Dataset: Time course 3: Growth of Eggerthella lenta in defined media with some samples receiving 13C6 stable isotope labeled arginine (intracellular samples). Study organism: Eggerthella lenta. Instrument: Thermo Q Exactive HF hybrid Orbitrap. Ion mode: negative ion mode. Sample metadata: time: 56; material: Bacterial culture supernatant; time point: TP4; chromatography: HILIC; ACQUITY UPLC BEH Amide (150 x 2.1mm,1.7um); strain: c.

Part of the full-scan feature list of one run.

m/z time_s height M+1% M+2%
207.837 65 5.1e4 - -
261.893 65 4.7e4 - -
205.840 65 4.5e4 - -
168.887 65 3.7e4 - -
221.903 65 3.6e4 - -
160.842 65 3.4e4 - -
267.848 65 3.3e4 - -
263.890 65 3.0e4 - -
221.843 65 2.6e4 - -
141.031 65 2.5e4 - -
284.838 65 2.4e4 - -
194.856 65 2.3e4 - -
438.099 65 2.3e4 - -
109.030 66 1.2e5 - -
150.056 66 6.9e4 - -
313.239 66 6.0e4 - -
227.129 66 5.3e4 - -
407.169 67 1.5e5 - -
241.108 67 9.1e4 - -
285.207 67 6.7e4 - -
212.130 67 5.7e4 - -
96.009 67 3.9e4 - -
130.051 67 1.8e5 - -
293.885 67 1.6e5 - -
242.914 67 1.3e5 - -
303.914 67 1.3e5 - -
397.227 67 1.3e5 - -
96.970 67 1.2e5 - -
210.060 67 1.1e5 - -
104.035 67 7.7e4 - -
156.067 67 6.9e4 - -
112.648 67 6.8e4 - -
197.924 67 6.6e4 - -
288.900 67 6.2e4 - -
343.867 67 5.6e4 - -
353.180 67 5.1e4 - -
271.924 67 4.7e4 - -
255.930 67 4.6e4 - -
498.785 67 4.2e4 - -
220.814 67 4.0e4 - -
485.131 67 4.0e4 - -
351.868 67 4.0e4 - -
104.929 67 3.9e4 - -
233.155 67 3.7e4 - -
190.979 67 3.6e4 - -
103.040 67 3.4e4 - -
214.081 67 3.0e4 - -
80.975 67 2.5e4 - -
95.025 67 2.0e4 - -
200.093 67 2.0e4 - -
112.979 68 1.9e5 - -
361.873 68 1.9e5 - -
398.887 68 1.7e5 - -
401.886 68 1.5e5 - -
296.834 68 1.3e5 - -
213.964 68 1.2e5 - -
351.844 68 1.1e5 - -
393.894 68 1.1e5 - -
102.934 68 9.4e4 - -
293.005 68 8.5e4 - -
186.002 68 7.5e4 - -
288.884 68 7.3e4 - -
233.882 68 6.9e4 - -
218.817 68 6.6e4 - -
228.161 68 6.0e4 - -
225.017 68 5.4e4 - -
328.904 68 5.1e4 - -
215.914 68 4.2e4 - -
158.991 68 4.1e4 - -
156.013 68 2.0e5 - -
102.020 68 1.6e5 - -
411.855 68 1.6e5 - -
98.025 68 1.6e5 - -
151.040 68 1.4e5 - -
89.025 68 1.4e5 - -
283.856 68 1.4e5 - -
87.009 68 1.3e5 - -
275.824 68 1.2e5 - -
353.841 68 8.4e4 - -
285.853 68 8.0e4 - -
237.886 68 6.7e4 - -
228.070 68 6.7e4 - -
75.009 68 6.4e4 - -
260.916 68 5.8e4 - -
129.019 68 5.6e4 - -
119.035 68 5.4e4 - -
277.907 68 5.2e4 - -
278.829 68 4.9e4 - -
133.067 68 4.3e4 - -
73.030 68 4.2e4 - -
119.054 68 4.2e4 - -
165.056 68 3.9e4 - -
131.944 68 3.9e4 - -
193.932 68 3.7e4 - -
280.825 68 3.5e4 - -
146.046 68 3.4e4 - -
277.822 68 3.1e4 - -
127.015 68 2.5e4 - -
110.025 68 1.9e4 - -
345.894 69 1.8e5 - -
335.836 69 1.7e5 - -
296.892 69 1.6e5 - -
273.827 69 1.5e5 - -
195.811 69 1.4e5 - -
197.808 69 1.2e5 - -
123.009 69 8.1e4 - -
347.890 69 7.8e4 - -
222.830 69 7.7e4 - -
115.040 69 7.5e4 - -
199.805 69 7.0e4 - -
224.827 69 6.3e4 - -
180.973 69 4.8e4 - -
184.007 69 4.6e4 - -
360.858 69 4.6e4 - -
88.004 69 3.7e4 - -
259.816 70 8.5e4 - -
318.872 70 3.9e4 - -
298.890 70 3.4e4 - -
316.875 70 1.6e5 - -
238.858 70 9.9e4 - -
240.856 70 8.8e4 - -
326.904 70 6.5e4 - -
210.867 70 6.4e4 - -
291.899 70 5.9e4 - -
102.933 70 5.0e4 - -
110.976 70 4.9e4 - -
214.145 70 4.2e4 - -
337.833 70 3.1e4 - -
299.867 70 2.8e4 - -
103.977 70 2.1e4 - -
267.874 71 1.7e5 - -
316.909 71 4.2e4 - -
221.843 71 3.1e4 - -
221.875 72 2.6e4 - -
263.890 72 2.2e4 - -
180.900 72 1.3e5 - -
226.909 72 8.6e4 - -
136.910 72 7.5e4 - -
185.866 72 6.5e4 - -
282.841 72 6.3e4 - -
143.939 72 6.2e4 - -
175.981 72 5.8e4 - -
284.838 72 4.4e4 - -
129.976 72 4.2e4 - -
219.846 72 4.0e4 - -
249.922 72 4.0e4 - -
228.905 72 3.8e4 - -
185.948 72 3.1e4 - -
163.914 72 3.0e4 - -
164.836 72 2.9e4 - -
360.882 72 2.9e4 - -
335.862 72 2.8e4 - -
340.837 72 2.7e4 - -
136.895 72 2.5e4 - -
138.907 72 2.4e4 - -
66.010 72 2.4e4 - -
165.909 72 2.2e4 - -
188.895 72 2.0e4 - -
149.937 72 1.9e4 - -
195.906 73 1.8e5 - -
239.904 73 1.4e5 - -
163.929 73 1.3e5 - -
240.902 73 1.2e5 - -
212.885 73 1.2e5 - -
86.000 73 1.2e5 - -
114.934 73 1.0e5 - -
141.868 73 1.0e5 - -
197.890 73 1.0e5 - -
160.842 73 9.0e4 - -
191.855 73 8.6e4 - -
162.839 73 8.4e4 - -
170.884 73 7.2e4 - -
190.976 73 6.2e4 - -
174.956 73 6.1e4 - -
191.929 73 5.6e4 - -
247.893 73 5.3e4 - -
186.898 73 5.1e4 - -
386.842 73 4.8e4 - -
213.884 73 4.7e4 - -
190.882 73 4.2e4 - -
146.972 73 4.1e4 - -
102.934 73 4.1e4 - -
190.918 73 3.8e4 - -
123.902 73 3.8e4 - -
241.109 73 3.7e4 - -
221.903 73 3.6e4 - -
334.864 73 3.5e4 - -
244.897 73 3.4e4 - -
146.908 73 3.2e4 - -
172.958 73 3.2e4 - -
368.858 73 2.9e4 - -
231.996 73 2.9e4 - -
180.919 73 2.8e4 - -
212.064 73 2.8e4 - -
63.993 73 2.8e4 - -
213.113 73 2.8e4 - -
317.831 73 2.6e4 - -
267.848 73 2.6e4 - -
309.860 73 2.4e4 - -
264.948 73 2.4e4 - -
355.850 73 2.3e4 - -
84.951 73 2.2e4 - -
232.764 73 2.2e4 - -
225.898 73 2.1e4 - -
206.922 73 2.1e4 - -
276.018 73 2.1e4 - -
292.870 73 1.4e4 - -
349.868 74 1.0e5 26 -
182.897 74 4.2e4 - -
313.239 74 3.9e4 - -
218.876 74 3.4e4 - -
196.025 74 2.8e4 - -
202.929 74 2.8e4 - -
353.850 74 2.7e4 - -
211.915 74 2.7e4 - -
182.920 74 2.6e4 - -
216.854 74 2.3e4 - -
252.917 74 2.1e4 - -
162.940 74 2.1e4 - -
169.087 74 6.0e4 - -
199.098 74 5.8e4 - -
118.927 74 5.8e4 - -
315.834 74 4.1e4 - -
227.129 74 3.6e4 - -
192.933 74 3.4e4 - -
185.896 74 2.4e4 - -
388.842 74 2.3e4 - -
60.475 74 2.2e4 - -
320.865 74 2.2e4 - -
111.009 74 2.1e4 - -
94.981 74 2.0e4 - -
294.831 74 1.6e4 - -
119.017 74 1.5e4 - -
173.105 75 1.5e5 - -
203.937 75 7.0e4 - -
165.023 75 6.9e4 - -
143.071 75 6.5e4 - -
122.894 75 6.3e4 - -
366.858 75 6.0e4 - -
285.207 75 5.5e4 - -
159.887 75 5.0e4 - -
321.873 75 3.9e4 - -
183.898 75 3.8e4 - -
199.887 75 3.5e4 - -
339.839 75 3.3e4 - -
194.906 75 3.3e4 - -
205.923 75 3.2e4 - -
231.870 75 3.0e4 - -
161.885 75 2.6e4 - -
118.933 75 2.3e4 - -
165.929 75 2.2e4 - -
142.944 75 2.0e4 - -
246.864 75 1.9e4 - -
138.860 75 1.9e4 - -
98.907 75 1.8e4 - -
391.871 75 1.6e4 - -
190.889 75 1.6e4 - -
212.916 75 1.6e4 - -
182.989 75 1.5e4 - -
173.118 76 1.8e5 - -
257.176 76 9.7e4 - -
187.134 76 8.3e4 - -
197.082 76 7.0e4 - -
212.134 76 4.5e4 - -
190.979 76 4.0e4 - -
211.098 76 3.9e4 - -
88.040 76 3.5e4 - -
65.015 76 3.5e4 - -
122.033 76 3.3e4 - -
204.932 76 2.5e4 - -
187.098 76 2.5e4 - -
157.087 76 2.3e4 - -
112.040 76 2.3e4 - -
145.051 76 1.6e4 - -
100.946 76 1.5e4 - -
237.903 76 1.4e4 - -
213.964 76 7.8e4 - -
101.024 76 3.7e4 - -
103.977 76 2.3e4 - -
197.963 77 1.7e5 - -
142.929 77 2.8e4 - -
236.929 78 4.2e4 - -
242.914 78 3.3e4 - -
115.923 78 2.0e4 - -
231.885 79 1.3e5 - -
157.051 79 1.1e5 - -
297.925 79 5.3e4 - -
102.934 79 5.1e4 - -
114.056 79 3.9e4 - -
145.931 79 3.6e4 - -
285.853 79 3.4e4 - -
255.930 79 3.1e4 - -
213.937 79 2.6e4 - -
434.845 79 2.3e4 - -
317.930 79 2.2e4 - -
411.855 80 1.6e5 - -
335.836 80 1.5e5 - -
318.872 80 1.3e5 - -
212.882 80 1.2e5 - -
288.901 80 1.1e5 - -
297.153 80 8.0e4 - -
260.917 80 6.7e4 - -
180.973 80 6.0e4 - -
275.824 80 5.8e4 - -
485.842 80 4.9e4 - -
342.897 80 4.7e4 - -
341.898 80 3.4e4 - -
262.912 80 3.1e4 - -
258.081 80 2.8e4 - -
118.927 80 2.4e4 - -
178.051 80 2.3e4 - -
235.933 80 1.8e4 - -
333.839 80 1.8e5 - -
351.844 80 1.4e5 - -
392.896 80 1.1e5 - -
530.866 80 1.1e5 - -
154.974 80 1.0e5 - -
403.884 80 1.0e5 - -
429.860 80 9.3e4 32 -
112.648 80 7.9e4 - -
290.900 80 7.8e4 - -
353.841 80 7.7e4 - -
489.872 80 7.6e4 - -
152.978 80 7.0e4 - -
115.040 80 6.9e4 - -
361.873 80 6.3e4 - -
347.890 80 6.3e4 - -
417.855 80 6.1e4 - -
384.936 80 5.8e4 - -
328.904 80 4.8e4 - -
413.852 80 4.7e4 - -
421.884 80 4.7e4 - -
337.833 80 4.6e4 - -
280.898 80 4.1e4 - -
303.914 80 3.9e4 - -
233.882 80 3.6e4 - -
360.858 80 2.9e4 - -
438.874 80 2.8e4 - -
71.014 80 2.6e4 - -
238.858 81 1.6e5 - -
267.874 81 1.6e5 - -
240.856 81 6.9e4 - -
273.827 81 6.3e4 - -
263.882 81 3.6e4 - -
214.926 81 2.6e4 - -
406.847 81 2.1e4 - -
101.981 81 1.9e4 - -
275.906 82 1.0e5 - -
283.856 82 7.6e4 - -
141.031 82 2.5e4 - -
103.977 82 2.4e4 - -
228.161 82 1.4e5 - -
104.025 83 1.7e4 - -
213.113 83 3.7e4 - -
343.868 83 3.6e4 - -
212.134 83 3.0e4 - -
136.040 83 2.6e4 - -
291.899 83 2.6e4 - -
155.874 83 2.2e4 - -
143.952 83 1.5e4 - -
236.096 84 5.8e4 - -
181.051 84 5.8e4 - -
142.929 84 2.7e4 - -
157.931 84 2.6e4 - -
215.982 84 2.3e4 - -
193.932 84 1.7e4 - -
214.145 85 1.5e5 - -
131.071 85 1.1e5 - -
257.140 85 2.8e4 - -
241.054 86 1.6e4 - -
287.023 87 3.1e4 - -
199.098 87 2.9e4 - -
321.872 87 1.6e4 - -
165.895 87 1.4e4 - -
172.041 87 1.1e5 - -
173.105 87 1.1e5 - -
163.025 87 5.4e4 - -
90.988 87 5.3e4 - -
208.062 87 5.2e4 - -
290.854 87 3.8e4 - -
351.868 87 3.0e4 - -
231.870 87 2.9e4 - -
218.974 87 2.5e4 - -
146.907 87 2.4e4 - -
360.881 87 2.2e4 - -
108.936 87 2.2e4 - -
177.903 87 2.1e4 - -
190.921 87 1.8e4 - -
258.819 87 1.7e4 - -
132.923 87 1.6e4 - -
205.924 87 1.5e4 - -
379.866 87 1.5e4 - -
116.931 87 1.3e4 - -
127.040 88 8.7e4 - -
118.927 88 3.1e4 - -
143.071 88 1.7e4 - -
221.875 88 1.4e4 - -
172.958 88 1.4e4 - -
320.865 88 1.3e4 - -
200.129 89 7.8e4 - -
